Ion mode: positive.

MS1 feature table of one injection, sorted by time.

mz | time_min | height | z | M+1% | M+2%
604.202 | 7.22 | 2.6e3 | 1 | 40 | 71
757.554 | 7.22 | 2.4e3 | - | - | -
603.924 | 7.22 | 2.4e3 | 2 | 120 | -
522.247 | 7.23 | 1.6e4 | 1 | 26 | 48
253.649 | 7.23 | 1.4e4 | 2 | 27 | -
388.393 | 7.23 | 1.3e4 | 1 | 26 | -
445.269 | 7.23 | 1.2e4 | 1 | 21 | -
450.330 | 7.23 | 1.1e4 | - | - | -
448.315 | 7.23 | 8.5e3 | - | - | -
550.281 | 7.23 | 8.2e3 | - | - | -
502.259 | 7.23 | 5.7e3 | 1 | 25 | -
762.586 | 7.23 | 5.2e3 | - | - | -
282.635 | 7.23 | 5.1e3 | - | - | -
572.261 | 7.23 | 4.6e3 | - | - | -
265.166 | 7.23 | 4.6e3 | - | - | -
807.579 | 7.23 | 2.7e3 | - | - | -
552.296 | 7.23 | 2.6e3 | - | - | -
535.299 | 7.23 | 2.5e3 | - | - | -
589.251 | 7.23 | 2.4e3 | - | - | -
294.618 | 7.23 | 2.4e3 | - | - | -
244.651 | 7.23 | 2.3e3 | - | - | -
392.290 | 7.24 | 5.9e3 | - | - | -
546.341 | 7.24 | 3.3e3 | - | - | -
805.553 | 7.24 | 2.4e3 | - | - | -
752.525 | 7.24 | 6.4e3 | 1 | 33 | -
507.330 | 7.24 | 3.9e3 | 2 | 48 | -
274.673 | 7.25 | 1.5e4 | 2 | 29 | -
273.667 | 7.25 | 9.6e3 | 2 | 45 | -
463.244 | 7.25 | 8.2e3 | - | - | -
341.303 | 7.25 | 6.0e3 | 1 | 24 | -
733.401 | 7.25 | 4.7e3 | 1 | 46 | -
441.780 | 7.25 | 3.7e3 | - | - | -
473.298 | 7.25 | 2.4e3 | - | - | -
209.120 | 7.25 | 1.2e4 | 2 | 24 | -
548.295 | 7.25 | 8.0e3 | 1 | 23 | -
275.172 | 7.25 | 4.3e3 | - | - | -
510.622 | 7.25 | 2.7e3 | - | - | -
287.236 | 7.26 | 5.4e3 | - | - | -
594.345 | 7.26 | 3.0e3 | - | - | -
719.580 | 7.26 | 2.5e3 | - | - | -
374.303 | 7.26 | 5.7e3 | 1 | 23 | -
392.311 | 7.27 | 1.2e4 | 1 | 23 | -
370.333 | 7.27 | 5.0e3 | - | - | -
445.121 | 7.27 | 4.4e3 | - | - | -
400.303 | 7.27 | 3.2e3 | - | - | -
189.114 | 7.27 | 2.5e3 | - | - | -
629.550 | 7.27 | 2.3e3 | - | - | -
282.277 | 7.27 | 4.5e3 | - | - | -
124.960 | 7.27 | 2.7e3 | - | - | -
628.533 | 7.27 | 2.6e3 | - | - | -
501.084 | 7.27 | 2.4e3 | 1 | 36 | -
279.233 | 7.28 | 4.8e3 | - | - | -
445.335 | 7.28 | 3.7e3 | - | - | -
504.399 | 7.28 | 3.3e3 | - | - | -
383.277 | 7.28 | 3.1e3 | - | - | -
125.084 | 7.29 | 9.5e3 | - | - | -
412.776 | 7.29 | 3.7e3 | - | - | -
606.559 | 7.29 | 2.7e3 | - | - | -
564.268 | 7.30 | 2.4e3 | - | - | -
719.568 | 7.30 | 2.3e3 | - | - | -
570.454 | 7.30 | 2.7e3 | - | - | -
578.415 | 7.30 | 2.3e3 | - | - | -
371.260 | 7.31 | 1.1e4 | - | - | -
751.413 | 7.31 | 8.8e3 | - | - | -
450.293 | 7.31 | 4.8e3 | - | - | -
236.070 | 7.31 | 2.6e3 | - | - | -
145.954 | 7.31 | 3.0e3 | - | - | -
338.344 | 7.31 | 2.9e3 | - | - | -
218.151 | 7.32 | 2.8e3 | - | - | -
514.327 | 7.32 | 5.6e3 | - | - | -
263.237 | 7.33 | 1.3e4 | - | - | -
337.273 | 7.33 | 1.2e4 | - | - | -
340.393 | 7.33 | 1.2e4 | - | - | -
377.264 | 7.33 | 1.2e4 | 1 | 21 | 12
355.283 | 7.33 | 9.0e3 | 1 | 28 | -
439.235 | 7.33 | 7.7e3 | 1 | 26 | -
526.430 | 7.33 | 3.4e3 | 1 | 30 | -
319.193 | 7.33 | 3.1e3 | - | - | -
197.620 | 7.33 | 2.8e3 | - | - | -
382.440 | 7.33 | 2.6e3 | - | - | -
460.271 | 7.33 | 2.5e3 | - | - | -
216.083 | 7.33 | 2.3e3 | - | - | -
762.598 | 7.33 | 6.1e3 | - | - | -
536.407 | 7.33 | 4.5e3 | - | - | -
578.522 | 7.33 | 2.3e3 | - | - | -
427.295 | 7.34 | 6.8e3 | - | - | -
326.304 | 7.34 | 4.5e3 | - | - | -
383.203 | 7.34 | 3.6e3 | - | - | -
384.310 | 7.34 | 2.5e3 | - | - | -
548.406 | 7.34 | 2.3e3 | - | - | -
279.229 | 7.35 | 7.9e3 | 1 | 20 | -
733.400 | 7.35 | 2.8e3 | 1 | 45 | -
747.597 | 7.35 | 2.4e3 | - | - | -
443.338 | 7.35 | 3.3e3 | - | - | -
702.536 | 7.36 | 6.0e3 | - | - | -
407.278 | 7.36 | 3.2e3 | - | - | -
832.586 | 7.36 | 2.5e3 | - | - | -
125.082 | 7.37 | 8.6e3 | - | - | -
344.260 | 7.37 | 7.4e3 | 1 | 23 | 14
534.355 | 7.37 | 5.3e3 | 1 | 30 | -
412.775 | 7.37 | 3.8e3 | - | - | -
311.253 | 7.37 | 3.3e3 | - | - | -
443.330 | 7.37 | 2.8e3 | - | - | -
658.509 | 7.38 | 5.8e3 | 1 | 37 | -
372.273 | 7.38 | 3.1e3 | - | - | -
516.391 | 7.38 | 2.9e3 | - | - | -
766.560 | 7.39 | 4.9e3 | - | - | -
359.240 | 7.39 | 3.6e3 | 1 | 26 | -
305.245 | 7.39 | 3.1e3 | - | - | -
400.766 | 7.39 | 2.7e3 | - | - | -
506.359 | 7.40 | 2.3e3 | - | - | -
478.327 | 7.40 | 6.4e3 | - | - | -
133.063 | 7.40 | 4.3e3 | - | - | -
736.418 | 7.41 | 8.3e3 | 1 | 29 | -
614.480 | 7.41 | 7.9e3 | 1 | 33 | -
730.536 | 7.41 | 4.7e3 | - | - | -
751.391 | 7.41 | 3.6e3 | - | - | -
391.771 | 7.42 | 3.4e3 | 2 | 54 | -
369.350 | 7.42 | 3.3e3 | - | - | -
236.070 | 7.42 | 2.4e3 | - | - | -
124.962 | 7.42 | 2.4e3 | - | - | -
125.085 | 7.43 | 9.7e3 | - | - | -
570.457 | 7.43 | 9.4e3 | 1 | 31 | -
167.986 | 7.43 | 3.5e3 | - | - | -
111.091 | 7.43 | 3.0e3 | - | - | -
163.098 | 7.43 | 2.7e3 | - | - | -
604.405 | 7.43 | 2.4e3 | - | - | -
166.104 | 7.44 | 3.8e3 | - | - | -
767.570 | 7.45 | 3.6e3 | - | - | -
527.431 | 7.45 | 3.0e3 | - | - | -
534.391 | 7.45 | 2.7e3 | - | - | -
599.498 | 7.45 | 2.5e3 | - | - | -
526.430 | 7.46 | 1.1e4 | 1 | 26 | -
546.484 | 7.46 | 8.6e3 | 1 | 37 | -
563.347 | 7.46 | 4.4e3 | 1 | 43 | -
531.386 | 7.46 | 3.9e3 | - | - | -
351.217 | 7.46 | 9.3e3 | 1 | 32 | -
625.390 | 7.46 | 7.8e3 | - | - | -
435.180 | 7.46 | 5.9e3 | 1 | 29 | -
293.224 | 7.46 | 4.5e3 | 1 | 27 | -
798.539 | 7.46 | 3.1e3 | - | - | -
384.302 | 7.46 | 2.7e3 | - | - | -
518.361 | 7.47 | 5.4e3 | - | - | -
719.577 | 7.47 | 4.0e3 | - | - | -
713.444 | 7.47 | 2.9e3 | 1 | 42 | -
740.550 | 7.47 | 3.1e3 | - | - | -
247.167 | 7.47 | 3.1e3 | - | - | -
460.268 | 7.47 | 2.9e3 | - | - | -
218.151 | 7.47 | 2.8e3 | - | - | -
396.455 | 7.47 | 2.8e3 | 1 | 36 | -
578.524 | 7.47 | 2.7e3 | - | - | -
482.407 | 7.48 | 1.0e4 | 1 | 24 | -
487.357 | 7.48 | 6.7e3 | - | - | -
480.344 | 7.48 | 4.2e3 | - | - | -
383.278 | 7.48 | 4.1e3 | - | - | -
757.543 | 7.48 | 3.5e3 | - | - | -
665.465 | 7.48 | 6.7e3 | - | - | -
280.095 | 7.48 | 3.6e3 | - | - | -
372.268 | 7.48 | 2.9e3 | - | - | -
378.295 | 7.49 | 6.1e3 | 1 | 21 | -
679.416 | 7.49 | 5.9e3 | 1 | 41 | -
443.334 | 7.49 | 1.0e4 | - | - | -
438.379 | 7.49 | 4.3e3 | - | - | -
182.961 | 7.49 | 4.0e3 | - | - | -
421.352 | 7.49 | 3.6e3 | - | - | -
391.778 | 7.50 | 3.2e3 | - | - | -
504.344 | 7.50 | 2.7e3 | - | - | -
165.112 | 7.50 | 2.5e3 | - | - | -
399.307 | 7.50 | 9.4e3 | - | - | -
428.334 | 7.50 | 5.7e3 | 1 | 30 | -
400.304 | 7.50 | 5.0e3 | - | - | -
445.331 | 7.50 | 3.7e3 | - | - | -
284.910 | 7.50 | 3.6e3 | - | - | -
626.394 | 7.50 | 2.7e3 | - | - | -
742.532 | 7.50 | 2.5e3 | - | - | -
280.099 | 7.51 | 8.8e3 | - | - | -
241.885 | 7.51 | 7.9e3 | - | - | -
100.112 | 7.51 | 4.9e3 | - | - | -
77.038 | 7.51 | 4.7e3 | - | - | -
132.055 | 7.51 | 2.9e3 | - | - | -
256.263 | 7.51 | 1.6e4 | 1 | 17 | -
355.282 | 7.51 | 8.6e3 | 1 | 30 | -
377.324 | 7.51 | 4.6e3 | - | - | -
148.086 | 7.51 | 3.9e3 | - | - | -
629.546 | 7.51 | 3.2e3 | - | - | -
343.285 | 7.52 | 1.3e4 | - | - | -
217.104 | 7.52 | 7.1e3 | - | - | -
713.447 | 7.52 | 2.8e3 | - | - | -
622.446 | 7.52 | 2.6e3 | - | - | -
163.095 | 7.52 | 2.6e3 | - | - | -
757.542 | 7.53 | 3.9e3 | - | - | -
403.283 | 7.53 | 3.0e3 | - | - | -
189.113 | 7.53 | 2.7e3 | - | - | -
807.578 | 7.53 | 2.6e3 | - | - | -
769.575 | 7.53 | 2.3e3 | - | - | -
230.138 | 7.53 | 2.3e3 | - | - | -
381.297 | 7.54 | 4.8e3 | - | - | -
472.361 | 7.54 | 4.8e3 | - | - | -
310.308 | 7.54 | 4.1e3 | - | - | -
385.345 | 7.54 | 3.8e3 | - | - | -
